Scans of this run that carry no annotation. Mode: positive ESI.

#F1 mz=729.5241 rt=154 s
59.064/0.09; 253.093/0.03; 389.072/0.02; 446.977/0.04; 535.493/0.09; 661.156/0.07; 667.157/0.04; 669.085/0.03; 669.209/0.13; 729.520/1.00

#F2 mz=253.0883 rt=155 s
59.063/0.42; 88.938/0.02; 114.952/0.03; 116.968/0.75; 134.978/0.05; 152.990/0.03; 195.036/1.00; 253.087/0.11

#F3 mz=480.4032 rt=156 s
73.050/0.01; 85.029/0.02; 135.118/0.02; 144.099/0.01; 167.050/0.03; 207.038/0.03; 223.056/0.02; 223.064/0.09; 225.041/0.02; 281.048/0.17; 286.311/0.09; 297.085/0.04; 299.069/0.03; 339.285/0.11; 339.303/0.08; 341.023/0.02; 355.074/0.03; 376.183/0.05; 376.208/0.02; 462.291/0.01; 463.126/0.06; 480.401/1.00

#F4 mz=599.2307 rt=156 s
226.989/0.09; 395.240/0.07; 479.147/0.12; 479.203/0.16; 557.182/1.00

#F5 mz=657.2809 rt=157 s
59.063/0.06; 337.029/0.03; 338.029/0.02; 393.081/0.11; 469.117/0.07; 525.175/0.20; 526.185/0.03; 528.183/0.07; 581.240/0.60; 582.241/0.12; 583.247/0.27; 584.244/0.45; 637.306/0.67; 638.308/0.12; 639.309/0.35; 639.333/0.07; 640.313/1.00; 643.069/0.03; 654.317/0.05; 654.337/0.08; 655.336/0.03; 657.280/0.37

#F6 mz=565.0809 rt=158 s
116.968/0.04; 195.037/0.30; 310.994/0.02; 329.007/0.20; 353.047/0.02; 371.056/1.00; 442.960/0.03; 460.944/0.02; 503.095/0.03; 565.086/0.10

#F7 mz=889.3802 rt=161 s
59.064/0.07; 195.036/0.28; 252.284/0.02; 253.089/1.00; 695.350/0.26; 889.375/0.07

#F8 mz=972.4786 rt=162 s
525.178/0.03; 581.241/0.15; 637.303/1.00; 654.330/0.19; 972.480/0.13

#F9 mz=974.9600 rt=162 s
525.193/0.04; 581.215/0.03; 581.244/0.29; 637.305/1.00; 638.307/0.21; 639.315/0.24; 640.316/0.02; 640.341/0.04; 648.307/0.03; 654.338/0.28; 655.339/0.08; 656.332/0.03; 659.282/0.82; 659.327/0.02; 974.958/0.65

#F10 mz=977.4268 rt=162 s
637.301/0.12; 659.284/1.00; 659.339/0.03; 660.285/0.03; 661.313/0.06; 695.354/0.09; 695.376/0.20; 696.345/0.09; 809.206/0.14; 917.250/0.07; 977.415/0.07

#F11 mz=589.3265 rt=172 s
59.063/0.25; 116.963/0.01; 140.986/0.03; 195.035/0.02; 201.042/0.20; 214.949/0.03; 219.055/0.05; 394.072/0.03; 395.074/0.59; 395.104/0.02; 440.911/0.01; 464.184/0.02; 504.280/0.04; 526.231/0.04; 526.267/0.06; 526.288/0.04; 527.260/0.56; 528.190/0.18; 528.233/0.04; 529.217/0.12; 545.255/0.03; 589.329/1.00

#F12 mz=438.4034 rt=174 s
59.062/0.26; 89.062/0.18; 116.971/0.05; 133.088/0.28; 177.117/0.04; 195.038/0.06; 227.199/0.03; 239.149/1.00; 274.979/0.10; 386.313/0.06; 421.250/0.03; 421.346/0.25; 421.369/0.06; 438.410/0.35

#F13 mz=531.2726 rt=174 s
119.087/0.60; 133.065/0.27; 237.087/0.45; 337.143/0.54; 408.982/0.35; 531.277/1.00

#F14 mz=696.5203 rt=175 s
59.063/0.04; 89.062/0.02; 133.085/0.03; 309.280/0.88; 661.462/0.04; 679.464/0.03; 679.505/0.39; 696.519/1.00

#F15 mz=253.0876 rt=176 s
59.063/0.37; 88.938/0.03; 114.953/0.03; 116.968/0.65; 134.978/0.05; 152.988/0.02; 195.036/1.00; 253.090/0.11

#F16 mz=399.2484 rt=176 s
57.071/0.08; 59.063/0.09; 123.117/0.03; 199.072/0.45; 205.161/0.02; 256.962/0.26; 256.980/0.04; 258.969/0.02; 274.973/0.06; 274.991/0.08; 299.162/0.40; 324.997/0.04; 335.206/0.02; 338.968/0.54; 338.995/0.12; 356.985/0.10; 399.246/1.00

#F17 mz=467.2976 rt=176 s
155.012/0.03; 198.053/0.02; 294.315/0.20; 295.317/1.00; 312.327/0.06; 313.330/0.46; 393.296/0.07; 424.289/0.04; 448.304/0.02; 448.322/0.02; 449.322/0.36

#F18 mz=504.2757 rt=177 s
161.966/0.05; 443.220/0.55; 461.221/0.08; 461.241/0.15; 504.274/1.00

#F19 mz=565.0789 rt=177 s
116.968/0.04; 195.036/0.25; 268.950/0.07; 310.996/0.10; 329.007/0.19; 353.049/0.04; 371.054/1.00; 444.229/0.04; 504.285/0.08; 565.077/0.12

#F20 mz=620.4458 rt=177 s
121.103/0.09; 151.148/0.08; 409.373/0.04; 409.396/0.12; 449.251/0.04; 620.446/1.00

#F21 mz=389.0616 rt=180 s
116.968/0.28; 134.978/0.04; 195.036/1.00; 371.054/0.20; 389.065/0.07

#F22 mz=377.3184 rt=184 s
98.974/0.04; 123.117/0.08; 196.916/0.03; 214.956/0.05; 256.964/1.00; 274.976/0.29; 292.974/0.03; 316.984/0.03; 317.017/0.03; 377.314/0.57

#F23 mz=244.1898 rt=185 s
55.056/0.16; 59.037/0.05; 59.062/0.05; 81.073/0.06; 82.999/1.00; 91.049/0.07; 97.066/0.14; 101.009/0.88; 121.104/0.31; 124.020/0.55; 128.105/0.72; 141.093/0.34; 143.021/0.26; 143.034/0.26; 161.030/0.14; 163.150/0.97; 167.110/0.37; 180.171/0.19; 181.159/0.38; 184.049/0.10; 191.180/0.10; 203.116/0.30; 208.167/0.10; 209.151/0.41; 226.184/0.54; 227.089/0.21; 227.179/0.97

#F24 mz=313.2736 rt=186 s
55.059/0.02; 59.060/0.03; 71.051/0.04; 81.073/0.04; 91.055/0.66; 95.089/0.05; 109.103/0.03; 118.085/0.06; 119.086/0.02; 121.104/0.02; 137.097/0.03; 149.023/1.00; 155.111/0.06; 161.137/0.03; 173.099/0.03; 205.086/0.20; 207.210/0.03; 217.193/0.08; 225.220/0.46; 235.214/0.03; 239.072/0.04; 252.974/0.02; 253.214/0.41; 271.232/0.04; 295.190/0.04; 295.232/0.06; 296.195/0.04; 313.271/0.25

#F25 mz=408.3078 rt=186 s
81.019/0.15; 89.059/0.02; 94.027/0.06; 133.089/0.04; 136.072/0.03; 149.024/0.14; 150.091/0.03; 164.111/0.05; 167.035/0.08; 178.120/0.04; 178.125/0.03; 192.145/0.02; 195.120/0.09; 195.136/0.02; 206.154/0.08; 220.164/0.03; 221.173/0.79; 222.183/0.11; 236.162/0.05; 248.162/0.10; 249.170/0.13; 250.176/1.00; 266.172/0.29; 320.292/0.07; 334.308/0.04; 349.052/0.04; 362.303/0.17; 365.973/0.03; 378.829/0.04; 390.299/0.03; 391.284/0.09; 391.326/0.09; 391.355/0.08; 406.293/0.16; 408.310/0.81

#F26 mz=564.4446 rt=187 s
291.206/0.04; 309.279/1.00; 325.331/0.03; 369.382/0.05; 370.391/0.11; 392.283/0.02; 399.934/0.02; 504.271/0.11; 547.418/0.30; 547.457/0.04; 564.441/1.00

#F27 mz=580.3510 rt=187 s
116.969/0.11; 152.988/0.03; 195.037/1.00; 520.289/0.05; 580.356/0.16

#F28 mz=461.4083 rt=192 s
59.063/0.01; 113.063/0.02; 123.120/0.03; 195.031/0.01; 208.997/0.02; 267.171/0.01; 322.267/0.04; 340.986/0.03; 360.308/0.03; 388.317/0.38; 401.242/0.04; 420.209/0.09; 426.328/0.06; 438.224/0.03; 461.412/1.00

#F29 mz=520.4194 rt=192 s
116.973/0.07; 184.078/0.02; 195.032/0.38; 196.042/0.02; 235.080/0.20; 236.089/0.08; 309.283/0.88; 327.219/0.06; 460.248/0.11; 462.281/0.04; 462.301/0.07; 503.317/0.23; 503.400/1.00; 503.422/0.04

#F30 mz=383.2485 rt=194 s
309.216/0.03; 323.227/1.00; 341.235/0.32; 383.254/0.28

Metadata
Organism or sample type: Mus musculus
Genotype: db/db diabetic
Method: positive ion mode
Health: diabetic
Material: Sciatic Nerve
Data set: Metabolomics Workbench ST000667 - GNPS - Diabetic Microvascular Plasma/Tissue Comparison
